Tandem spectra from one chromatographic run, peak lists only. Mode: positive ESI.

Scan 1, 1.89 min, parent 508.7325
88.1142 | 21
118.1154 | 6
184.0719 | 15
230.2440 | 100

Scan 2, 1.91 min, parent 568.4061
184.0733 | 12
492.3456 | 7
510.3559 | 100
568.4095 | 16

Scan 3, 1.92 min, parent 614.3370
104.1061 | 4
335.1300 | 3
336.1376 | 2
415.2606 | 5
451.2143 | 25
473.2649 | 37
532.3395 | 100
554.3152 | 13
614.3416 | 98

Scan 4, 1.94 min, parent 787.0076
473.2639 | 22
532.3338 | 100
787.0114 | 27

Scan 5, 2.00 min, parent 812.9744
104.1080 | 7
327.2950 | 3
473.2617 | 19
532.3350 | 80
533.3513 | 4
584.2862 | 5
649.1958 | 3
753.2629 | 3
782.7849 | 5
812.9780 | 100

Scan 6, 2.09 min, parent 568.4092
104.1078 | 2
184.0732 | 13
492.3451 | 6
510.3539 | 100

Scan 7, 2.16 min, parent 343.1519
59.0615 | 5
88.1166 | 5
163.0738 | 10
264.2622 | 4
283.0502 | 4
301.1373 | 10
302.1430 | 100
308.2516 | 4
308.2659 | 15
326.2719 | 22

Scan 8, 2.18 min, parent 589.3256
59.0616 | 4
589.3281 | 100

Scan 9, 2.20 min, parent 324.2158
113.0636 | 2
149.0233 | 42
205.0853 | 14
222.1179 | 3
261.9960 | 3
279.1624 | 19
307.1890 | 2
307.2556 | 4
307.2726 | 6
324.2169 | 100

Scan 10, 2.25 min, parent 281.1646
121.0282 | 4
122.0312 | 3
123.0351 | 4
149.0239 | 55
150.0271 | 79
151.0286 | 100
205.0876 | 3
206.0870 | 8
207.0937 | 21
281.1643 | 38

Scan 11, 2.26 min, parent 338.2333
59.0630 | 100
60.0654 | 17
60.0827 | 18
149.0242 | 4
192.8924 | 3
237.1379 | 7
279.1533 | 4
280.0980 | 4
303.1804 | 4
320.2669 | 5

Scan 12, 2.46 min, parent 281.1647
121.0276 | 2
122.0305 | 3
123.0334 | 3
149.0235 | 55
150.0271 | 79
151.0288 | 100
205.0875 | 2
206.0884 | 8
207.0899 | 23
281.1678 | 34

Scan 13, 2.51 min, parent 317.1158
59.0640 | 3
88.1121 | 3
98.9764 | 6
128.9529 | 4
256.9641 | 55
257.9651 | 3
282.2485 | 7
298.8936 | 6
300.2616 | 3
317.1144 | 100

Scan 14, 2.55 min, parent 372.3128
59.0631 | 7
88.1142 | 6
270.2814 | 5
294.2859 | 4
306.2704 | 3
354.3010 | 100
355.1118 | 31
355.2246 | 3
355.2860 | 4
372.3092 | 62

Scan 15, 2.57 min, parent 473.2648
59.0625 | 12
88.1143 | 3
195.0655 | 3
301.1508 | 6
346.9413 | 2
412.8877 | 2
413.1895 | 3
428.9696 | 3
456.2520 | 3
473.2661 | 100

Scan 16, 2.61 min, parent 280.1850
121.0282 | 4
122.0326 | 3
149.0231 | 94
150.0264 | 100
205.0849 | 8
206.0892 | 20

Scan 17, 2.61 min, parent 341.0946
59.0605 | 17
59.0686 | 25
152.0612 | 54
228.0992 | 100
282.2738 | 19
296.9449 | 38
296.9611 | 86
322.9885 | 40

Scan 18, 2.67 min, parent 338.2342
59.0628 | 100
60.0657 | 18
60.0839 | 16
149.0196 | 5
255.1341 | 3
277.9517 | 4
278.2501 | 4
280.0977 | 5
321.2294 | 3
321.2773 | 4

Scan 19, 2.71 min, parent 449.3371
59.0625 | 54
88.1130 | 5
171.1067 | 1
301.1383 | 3
344.9161 | 1
386.3391 | 1
388.9506 | 2
414.3328 | 1
449.3337 | 100

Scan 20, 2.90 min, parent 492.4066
102.1285 | 92
301.1436 | 7
307.1151 | 9
363.1727 | 50
369.0110 | 19
411.0892 | 13
419.2330 | 40
433.2839 | 9
475.1871 | 14
475.2981 | 100

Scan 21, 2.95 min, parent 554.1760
207.0316 | 8
223.0630 | 22
266.9986 | 15
281.0515 | 18
297.0817 | 5
355.0695 | 57
371.1007 | 100
519.1407 | 5
537.1492 | 11
554.1749 | 32

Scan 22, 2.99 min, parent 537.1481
267.0002 | 39
281.0528 | 73
282.0554 | 27
355.0692 | 79
371.1001 | 100
372.8589 | 30
372.9442 | 39
414.8692 | 28
479.2547 | 30
504.0930 | 38

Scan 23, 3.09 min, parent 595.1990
59.0623 | 15
256.9606 | 2
301.1430 | 3
317.1168 | 33
317.1846 | 1
535.1061 | 2
535.1273 | 1
535.1999 | 4
595.1985 | 100

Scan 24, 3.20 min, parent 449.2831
59.0632 | 39
104.9926 | 6
315.2273 | 6
367.2824 | 100
389.2609 | 20
449.2848 | 45

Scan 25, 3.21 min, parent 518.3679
159.0646 | 60
206.0043 | 11
324.1857 | 19
381.2952 | 59
441.3216 | 41
458.2422 | 20
458.2676 | 6
483.3637 | 15
501.3419 | 10
518.3671 | 100

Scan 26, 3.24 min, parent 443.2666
293.2185 | 3
309.2102 | 86
323.2179 | 4
323.2329 | 2
327.2152 | 3
383.2453 | 13
443.2667 | 100

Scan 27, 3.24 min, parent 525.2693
180.9783 | 3
213.0054 | 5
367.2799 | 10
391.2095 | 16
405.2394 | 5
465.2525 | 100
525.2724 | 43

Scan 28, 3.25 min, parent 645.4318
301.1407 | 100
367.2772 | 13
451.2095 | 2
645.4304 | 22

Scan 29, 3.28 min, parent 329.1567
59.0610 | 16
98.9844 | 55
174.9924 | 30
176.9888 | 18
247.0169 | 9
251.0015 | 21
252.9946 | 24
255.1176 | 11
294.2119 | 10
329.1579 | 100

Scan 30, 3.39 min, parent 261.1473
98.9754 | 100
99.9756 | 28
140.0003 | 22
140.9986 | 8
141.0116 | 17
244.1746 | 22

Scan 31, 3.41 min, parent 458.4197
88.1130 | 100
315.1767 | 14
324.2355 | 7
441.3124 | 76
441.3552 | 16
458.4195 | 46

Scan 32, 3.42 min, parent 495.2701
374.9359 | 7
413.2672 | 100
477.2309 | 12
495.2751 | 16

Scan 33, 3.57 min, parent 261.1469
98.9760 | 100
99.9791 | 39
140.0009 | 15
158.9964 | 22
159.0119 | 9
159.0350 | 22
160.0374 | 35
201.0618 | 14
201.0672 | 11
226.1401 | 17

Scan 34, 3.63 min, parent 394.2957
149.0210 | 7
149.0308 | 4
150.0261 | 17
151.0286 | 21
152.0325 | 9
168.0387 | 2
169.0428 | 3
282.1583 | 2
282.1711 | 3
394.2992 | 100

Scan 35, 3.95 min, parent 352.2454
74.0983 | 100
149.0195 | 4
204.9426 | 4
270.2834 | 5
279.0910 | 10
289.9210 | 5
335.2070 | 4
335.2256 | 4
335.2840 | 6
352.2485 | 75

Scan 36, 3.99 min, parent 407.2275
71.0871 | 7
87.0589 | 9
129.1035 | 34
136.9725 | 91
155.0124 | 8
164.9667 | 70
182.9790 | 100
279.1591 | 7
295.1035 | 43
301.1425 | 29

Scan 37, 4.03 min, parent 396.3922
59.0636 | 74
88.1132 | 2
118.0879 | 4
118.1238 | 7
295.1856 | 9
338.3440 | 3
355.2373 | 2
379.2823 | 2
379.3189 | 4
396.3966 | 100

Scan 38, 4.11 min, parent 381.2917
60.0818 | 1
102.1284 | 29
103.1317 | 19
149.0187 | 3
158.9028 | 1
205.0777 | 1
260.9766 | 2
276.9898 | 2
364.3100 | 4
381.2956 | 100

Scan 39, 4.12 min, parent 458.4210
88.1129 | 100
121.0670 | 25
247.2070 | 22
315.1802 | 46
398.3033 | 83
423.3056 | 29
441.3023 | 40
441.3293 | 70
441.3649 | 13
458.4164 | 94

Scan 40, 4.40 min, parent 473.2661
59.0628 | 12
88.1150 | 3
195.0595 | 2
301.1331 | 3
301.1502 | 2
413.2641 | 46
414.2690 | 11
415.2722 | 4
456.3721 | 1
473.2646 | 100

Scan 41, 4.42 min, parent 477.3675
59.0630 | 29
86.0724 | 2
301.1384 | 2
371.0038 | 2
416.9614 | 2
436.3113 | 2
442.3227 | 4
459.2327 | 2
460.2817 | 2
477.3677 | 100

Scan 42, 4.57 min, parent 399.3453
59.0634 | 18
175.0141 | 40
199.0726 | 29
255.1938 | 17
256.9668 | 24
299.1611 | 47
317.1115 | 20
338.9666 | 100
381.3145 | 53
382.3785 | 18

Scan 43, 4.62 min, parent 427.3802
59.0630 | 9
101.0645 | 14
105.0278 | 27
111.0472 | 22
129.0553 | 18
149.0177 | 19
383.1649 | 12
383.1854 | 54
409.3641 | 100
410.3457 | 12

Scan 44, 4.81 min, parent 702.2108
223.0633 | 9
266.9982 | 6
281.0504 | 9
341.0163 | 14
355.0696 | 33
371.1012 | 37
429.0876 | 27
445.1196 | 27
667.1755 | 11
702.2083 | 100

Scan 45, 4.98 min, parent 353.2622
74.0980 | 21
75.0588 | 3
75.1023 | 6
128.9528 | 5
202.9267 | 5
270.1144 | 4
292.9864 | 3
312.3193 | 4
335.1831 | 3
353.2647 | 100

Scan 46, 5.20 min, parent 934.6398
471.2367 | 5
527.2994 | 8
581.2363 | 5
637.2990 | 7
675.3532 | 5
693.3621 | 11
731.4104 | 7
749.4246 | 19
805.4837 | 6
934.6365 | 100

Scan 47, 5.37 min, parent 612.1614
223.0636 | 23
266.9950 | 10
281.0512 | 64
297.0797 | 40
355.0673 | 62
371.1042 | 18
457.0073 | 11
487.0457 | 15
595.1460 | 33
612.1567 | 100

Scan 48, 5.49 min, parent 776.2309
281.0508 | 11
297.0812 | 4
341.0172 | 10
355.0689 | 27
371.0993 | 32
429.0872 | 15
445.1161 | 19
503.1065 | 11
741.1930 | 14
776.2304 | 100

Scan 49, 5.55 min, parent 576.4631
150.0231 | 6
205.0897 | 8
250.1122 | 7
279.1590 | 15
280.1587 | 20
281.1638 | 15
433.3288 | 8
502.3900 | 6
520.3976 | 100
576.4620 | 66

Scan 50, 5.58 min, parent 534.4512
88.1130 | 33
363.1680 | 12
419.2278 | 8
439.1123 | 16
474.2813 | 9
475.2841 | 12
517.3068 | 11
517.3321 | 23
517.3578 | 13
534.4570 | 100

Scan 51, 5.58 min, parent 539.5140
59.0622 | 16
88.1134 | 30
261.1078 | 5
261.1196 | 6
452.4094 | 5
481.2610 | 3
495.3102 | 6
522.4078 | 7
522.4343 | 7
539.5122 | 100

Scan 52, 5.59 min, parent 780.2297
281.0505 | 12
283.0403 | 10
356.0782 | 14
357.0723 | 20
431.0830 | 18
433.0775 | 7
447.1169 | 6
505.1157 | 11
745.1941 | 28
780.2292 | 100

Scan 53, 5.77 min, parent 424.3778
83.0855 | 2
172.0906 | 13
239.1544 | 12
323.2298 | 9
407.3383 | 18
424.3802 | 100

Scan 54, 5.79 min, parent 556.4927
88.1134 | 28
261.2478 | 1
371.2152 | 2
371.2333 | 5
444.2560 | 2
521.3897 | 9
538.4157 | 1
539.4202 | 4
539.4380 | 3
556.4905 | 100

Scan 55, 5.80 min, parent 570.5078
102.1282 | 100
167.0991 | 21
195.1028 | 17
223.0927 | 57
241.1135 | 51
493.3605 | 50
493.3840 | 77
510.2235 | 11
535.4455 | 100
568.5517 | 17

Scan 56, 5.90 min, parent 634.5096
59.0631 | 20
88.1134 | 17
133.0856 | 11
177.1110 | 6
291.2296 | 34
335.2567 | 10
491.2748 | 8
520.3888 | 8
576.4503 | 6
617.4197 | 100

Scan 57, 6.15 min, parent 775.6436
184.0726 | 19
717.5884 | 100
775.6404 | 18

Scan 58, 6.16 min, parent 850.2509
266.9983 | 4
281.0503 | 9
341.0179 | 9
355.0695 | 35
371.1007 | 27
429.0863 | 14
445.1189 | 18
503.1068 | 5
815.2113 | 16
850.2493 | 100

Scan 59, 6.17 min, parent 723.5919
510.5350 | 1
540.5318 | 11
664.5235 | 19
706.4724 | 1
723.5969 | 100

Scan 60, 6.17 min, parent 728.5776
184.0726 | 22
516.5225 | 2
556.5058 | 15
680.5016 | 28
717.5870 | 100
728.5753 | 28

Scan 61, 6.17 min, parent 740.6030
556.5059 | 11
557.5056 | 52
680.4930 | 13
681.5012 | 100
738.2155 | 3

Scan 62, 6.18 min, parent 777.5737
184.0739 | 10
185.0769 | 4
680.4952 | 3
718.5914 | 17
719.5932 | 100
739.5706 | 7
747.5557 | 6

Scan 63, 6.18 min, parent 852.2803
355.0698 | 100
356.0699 | 55
357.0664 | 79
371.1000 | 87
372.1028 | 34
373.1003 | 63
431.0863 | 32
445.1189 | 38
447.1168 | 49
817.2136 | 95

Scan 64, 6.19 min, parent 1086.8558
184.0697 | 11
556.5020 | 4
680.4763 | 3
680.4946 | 11
717.5948 | 100
717.6500 | 7
739.5682 | 87
740.5660 | 9
741.6092 | 4
1086.8669 | 63

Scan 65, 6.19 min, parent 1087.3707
184.0746 | 11
556.5229 | 5
717.5887 | 88
717.6411 | 10
718.5927 | 45
739.5565 | 34
739.5806 | 31
740.5818 | 41
740.6217 | 5
1087.3784 | 100

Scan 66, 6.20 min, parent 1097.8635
556.5063 | 8
680.4993 | 15
739.5704 | 100
740.5805 | 5
1097.8583 | 63

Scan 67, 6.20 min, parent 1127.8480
557.4956 | 11
680.4930 | 41
681.5039 | 10
739.5699 | 76
739.6025 | 20
740.5747 | 55
741.5535 | 9
1097.8611 | 10
1107.7124 | 7
1127.8534 | 100

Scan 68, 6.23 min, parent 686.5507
149.0225 | 32
167.0343 | 7
205.0847 | 8
279.1582 | 35
391.2838 | 100
413.2874 | 4
427.3032 | 4
441.3224 | 7
523.4727 | 14
686.5513 | 39

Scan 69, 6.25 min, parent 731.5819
184.0738 | 6
453.3845 | 10
540.5198 | 6
556.4636 | 9
556.5119 | 6
614.5001 | 9
664.5027 | 5
664.5378 | 9
680.5121 | 10
723.6036 | 100

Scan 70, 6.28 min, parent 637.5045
59.0631 | 100
283.1705 | 13
342.1045 | 11
413.2625 | 12
620.4761 | 9

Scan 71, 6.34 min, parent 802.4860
223.9734 | 2
445.2028 | 15
463.2119 | 1
532.2349 | 18
579.5309 | 3
715.4581 | 37
802.4938 | 100

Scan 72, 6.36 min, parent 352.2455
59.0630 | 4
74.0987 | 100
86.0985 | 5
270.2830 | 3
279.0966 | 8
317.2265 | 4
334.2090 | 4
335.2111 | 4
335.2798 | 6
352.2491 | 76

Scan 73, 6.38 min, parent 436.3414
149.0235 | 41
167.0336 | 9
279.1587 | 15
354.3708 | 10
377.1333 | 15
391.2865 | 50
395.1023 | 6
419.3043 | 6
419.3299 | 13
436.3421 | 100

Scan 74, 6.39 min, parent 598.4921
208.1051 | 6
225.1147 | 11
309.1729 | 7
310.1747 | 11
479.3780 | 15
535.4661 | 7
563.4535 | 32
581.4489 | 10
581.4744 | 18
598.4931 | 100

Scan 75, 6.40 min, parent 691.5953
88.1134 | 4
301.1391 | 28
413.2661 | 100
691.6015 | 33

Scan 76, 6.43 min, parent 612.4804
183.1379 | 12
195.1012 | 9
223.0949 | 8
251.0931 | 14
465.3871 | 12
539.3940 | 28
549.4504 | 57
567.4682 | 7
577.4591 | 7
612.4805 | 100

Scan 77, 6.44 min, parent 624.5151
59.0611 | 4
234.1315 | 16
589.4514 | 86
607.5096 | 100
624.5067 | 74

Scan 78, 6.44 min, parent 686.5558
149.0235 | 30
167.0334 | 7
185.0770 | 7
205.0843 | 8
279.1595 | 29
391.2839 | 93
413.2896 | 26
441.3235 | 26
523.4717 | 81
686.5536 | 100

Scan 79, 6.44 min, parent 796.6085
198.9768 | 5
327.3021 | 2
579.5323 | 90
701.3065 | 2
722.4919 | 3
738.5756 | 2
794.0378 | 3
796.5984 | 100

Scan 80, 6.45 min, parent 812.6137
59.0636 | 1
486.1807 | 1
579.5399 | 11
580.5399 | 2
581.5334 | 2
809.9137 | 2
812.6087 | 100

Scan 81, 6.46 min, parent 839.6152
59.0611 | 2
89.0756 | 2
449.3186 | 3
449.3482 | 11
449.3754 | 9
569.2031 | 7
579.5360 | 70
839.6191 | 100

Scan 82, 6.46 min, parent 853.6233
579.5179 | 9
579.5446 | 8
580.5318 | 9
765.5732 | 4
766.5303 | 19
793.4722 | 21
793.5475 | 4
795.4767 | 7
795.5104 | 49
853.6234 | 100

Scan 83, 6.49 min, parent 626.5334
185.1147 | 5
277.2139 | 25
295.2272 | 36
309.2415 | 41
327.2554 | 31
341.0103 | 5
371.1100 | 9
591.4922 | 18
609.5085 | 92
626.5375 | 100

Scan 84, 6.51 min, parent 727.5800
59.0634 | 5
301.1437 | 6
335.1302 | 3
337.1311 | 4
337.2467 | 2
449.3243 | 3
449.3687 | 11
509.3577 | 2
626.4958 | 2
727.5788 | 100

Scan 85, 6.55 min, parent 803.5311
413.2660 | 100
445.2051 | 3
446.2000 | 2
532.2363 | 2
533.2345 | 4
716.4580 | 11
803.5306 | 84

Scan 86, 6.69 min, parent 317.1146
98.9757 | 32
109.1078 | 13
119.0905 | 18
128.9581 | 15
227.1644 | 15
256.9068 | 10
256.9681 | 100
257.9734 | 10
275.1714 | 21
300.2705 | 22

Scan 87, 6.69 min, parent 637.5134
59.0634 | 10
465.3157 | 1
465.4268 | 2
620.4772 | 3
637.5078 | 100

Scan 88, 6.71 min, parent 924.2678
281.0510 | 7
341.0173 | 9
355.0696 | 27
371.1011 | 28
429.0880 | 23
445.1192 | 18
503.1070 | 4
519.1391 | 4
889.2314 | 16
924.2678 | 100

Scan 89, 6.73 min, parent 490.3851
100.1091 | 20
100.1152 | 100

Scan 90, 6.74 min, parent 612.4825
139.0404 | 7
183.1360 | 12
195.1020 | 20
500.2295 | 8
549.4460 | 29
549.4863 | 7
567.4756 | 9
577.4765 | 13
595.4789 | 8
612.4808 | 100

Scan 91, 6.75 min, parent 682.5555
88.1128 | 23
264.2567 | 7
534.5030 | 8
534.5306 | 14
552.3087 | 4
567.5260 | 6
579.5283 | 13
665.4348 | 9
665.4673 | 30
682.5610 | 100

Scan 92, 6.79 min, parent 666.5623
59.0611 | 30
88.1097 | 67
88.1166 | 10
371.3021 | 39
607.4034 | 100

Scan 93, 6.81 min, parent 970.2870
59.0632 | 25
824.5602 | 38
910.3975 | 100

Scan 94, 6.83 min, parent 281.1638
122.0348 | 3
123.0344 | 4
149.0229 | 58
150.0266 | 84
151.0282 | 100
205.0891 | 3
206.0893 | 6
207.0919 | 24
281.1668 | 31

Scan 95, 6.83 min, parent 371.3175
59.0642 | 82
101.0585 | 15
111.0403 | 31
129.0557 | 97
147.0632 | 22
166.9582 | 11
183.0602 | 12
268.9747 | 17
354.3327 | 12
371.3160 | 100

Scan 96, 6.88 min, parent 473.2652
59.0628 | 11
301.1359 | 1
411.0570 | 1
413.2611 | 17
413.2836 | 2
414.2711 | 3
415.2786 | 3
456.3485 | 1
471.7570 | 2
473.2643 | 100

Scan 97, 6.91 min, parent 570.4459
513.3612 | 3
513.3828 | 5
513.4070 | 2
514.3831 | 53
514.4475 | 2
570.4521 | 100

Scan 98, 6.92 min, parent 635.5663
88.1128 | 8
88.1186 | 3
618.4250 | 17
635.5689 | 100

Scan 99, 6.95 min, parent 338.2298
55.0594 | 5
59.0630 | 100
60.0648 | 22
60.0833 | 17
149.0205 | 5
279.1558 | 8
280.0935 | 8
303.2990 | 4
303.3068 | 5
321.3255 | 9

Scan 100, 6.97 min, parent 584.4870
223.0958 | 17
279.1530 | 16
437.4003 | 10
453.3911 | 20
493.3822 | 11
507.3509 | 9
549.4482 | 100
549.4885 | 12
567.4574 | 14
567.4882 | 13

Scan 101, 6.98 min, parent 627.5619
59.0628 | 14
301.1314 | 2
309.2384 | 4
327.2546 | 10
413.2646 | 11
459.1423 | 5
515.1985 | 10
571.3069 | 12
610.5052 | 28
627.5628 | 100

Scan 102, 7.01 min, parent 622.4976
59.0638 | 9
327.0648 | 16
327.0881 | 29
334.2558 | 6
346.2704 | 12
364.2785 | 100
394.2853 | 9
605.4681 | 11
605.4986 | 33
605.5190 | 37

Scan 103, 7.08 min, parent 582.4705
165.0912 | 84
193.0867 | 24
211.0963 | 38
303.1431 | 32
304.1555 | 4
463.3636 | 67
463.3827 | 100

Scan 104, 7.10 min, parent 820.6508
184.0728 | 11
762.5997 | 100
820.6539 | 24

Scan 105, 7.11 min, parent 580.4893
139.0404 | 36
181.0523 | 58
301.1376 | 76
301.1481 | 43
302.1421 | 71
451.3286 | 53
451.3427 | 32
489.3693 | 26
545.4622 | 28
563.4619 | 100

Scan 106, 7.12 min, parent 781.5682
433.2689 | 2
492.3466 | 17
511.3033 | 2
532.3121 | 3
579.5045 | 2
579.5421 | 4
646.4215 | 2
646.4484 | 5
779.0568 | 2
781.5696 | 100

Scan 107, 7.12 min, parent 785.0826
146.9810 | 13
455.2521 | 6
579.5331 | 31
580.5379 | 6
601.5128 | 59
602.5168 | 16
725.5042 | 100
726.5139 | 27
785.0836 | 19

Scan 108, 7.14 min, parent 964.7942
413.2649 | 16
574.5143 | 100
964.7885 | 66

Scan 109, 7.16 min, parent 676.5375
283.2539 | 4
334.2352 | 9
492.3442 | 41
574.5317 | 4
575.5235 | 17
676.5376 | 100

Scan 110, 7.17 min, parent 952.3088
492.3408 | 17
513.4031 | 2
541.3878 | 1
541.4083 | 5
676.5385 | 35
677.0035 | 2
726.4610 | 1
860.7530 | 11
892.4011 | 1
952.3051 | 100

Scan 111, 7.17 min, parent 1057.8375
492.3303 | 6
492.3508 | 3
493.3602 | 6
574.5252 | 7
646.9598 | 3
781.5807 | 31
782.0687 | 46
782.0940 | 16
782.5620 | 6
1057.8312 | 100

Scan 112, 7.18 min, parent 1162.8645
59.0626 | 8
534.5158 | 7
558.5387 | 5
574.5161 | 5
610.4861 | 4
610.5854 | 95
611.4751 | 6
611.5933 | 100
1131.8064 | 5
1162.8660 | 74

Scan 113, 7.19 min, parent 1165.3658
579.5189 | 6
611.5911 | 20
725.5092 | 30
762.5901 | 4
784.5692 | 100
784.6024 | 53
785.5458 | 4
785.5735 | 15
785.6022 | 11
1165.3635 | 74

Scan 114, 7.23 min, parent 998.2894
281.0507 | 6
341.0175 | 6
355.0698 | 18
371.1012 | 20
429.0880 | 15
445.1190 | 14
503.1060 | 8
519.1375 | 3
963.2494 | 14
998.2856 | 100

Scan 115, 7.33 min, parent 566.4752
195.1038 | 23
419.3943 | 6
449.4017 | 7
465.3902 | 100
475.4050 | 7
531.4660 | 16
531.4922 | 6
549.4401 | 25
549.4719 | 15
566.4673 | 65

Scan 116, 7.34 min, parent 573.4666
59.0639 | 9
59.0719 | 1
279.1536 | 13
295.1506 | 4
412.3519 | 3
487.3719 | 6
573.4609 | 100

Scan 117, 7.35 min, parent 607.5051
59.0614 | 5
59.0686 | 1
59.0737 | 1
590.4595 | 4
607.5040 | 100

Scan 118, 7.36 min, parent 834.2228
223.0631 | 3
267.0018 | 3
281.0540 | 4
341.0198 | 3
355.0692 | 17
371.0991 | 20
429.0831 | 6
445.1197 | 11
774.5037 | 2
834.2180 | 100

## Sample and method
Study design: Lipidomics of HuH-7_Lok liver cells with stable overexpression of NAFLD-associated genes (TM6SF2 wild type and E167K variant) or antisense knockdown, grown in delipidated serum medium and loaded with oleic acid. The design compares variant and wild-type overexpression with vector controls, and knockdown with scrambled controls.
This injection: run type: standard; material: lipid standards; method: positive mode QTOF
Project: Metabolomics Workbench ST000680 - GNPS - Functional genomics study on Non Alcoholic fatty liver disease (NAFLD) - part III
